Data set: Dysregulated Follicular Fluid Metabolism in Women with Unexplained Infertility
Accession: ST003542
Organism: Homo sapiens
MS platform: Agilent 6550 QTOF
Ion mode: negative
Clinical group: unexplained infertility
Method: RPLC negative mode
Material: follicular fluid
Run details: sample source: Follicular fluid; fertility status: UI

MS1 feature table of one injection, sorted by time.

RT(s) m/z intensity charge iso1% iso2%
1129 266.7950 5.3e2 - - -
1129 199.0002 4.1e2 - - -
1130 192.9891 8.3e2 - - -
1130 173.8411 7.9e2 - - -
1130 216.9200 6.4e2 - - -
1130 312.9074 4.4e2 - - -
1131 164.9259 6.8e2 - - -
1131 222.9228 4.6e2 - - -
1131 224.9973 4.1e2 - - -
1132 176.9140 8.1e2 - - -
1132 260.7853 5.6e2 - - -
1132 180.9833 5.5e2 - - -
1132 250.9013 4.9e2 - - -
1134 170.9868 5.8e2 - - -
1134 280.9827 3.5e2 - - -
1134 260.7612 3.4e2 - - -
1134 115.9194 3.3e2 - - -
1135 222.8421 5.7e2 - - -
1135 310.8811 5.4e2 - - -
1135 280.9379 5.0e2 - - -
1135 190.8873 4.9e2 - - -
1136 212.8932 8.1e2 - - -
1137 186.8717 6.5e2 - - -
1137 292.9007 2.8e2 - - -
1138 218.9294 8.0e2 - - -
1138 230.9859 6.5e2 - - -
1139 160.9145 8.1e2 - - -
1139 310.9136 5.5e2 - - -
1140 261.8125 4.2e2 - - -
1140 377.0844 3.8e2 - - -
1140 214.9224 3.7e2 - - -
1141 168.9480 5.0e2 - - -
1142 154.9510 6.5e2 - - -
1142 253.8251 5.2e2 - - -
1142 220.9850 4.7e2 - - -
1143 220.8446 9.4e2 - - -
1143 168.9478 5.4e2 - - -
1143 228.8558 3.9e2 - - -
1143 214.9920 3.4e2 - - -
1143 194.8826 3.3e2 - - -
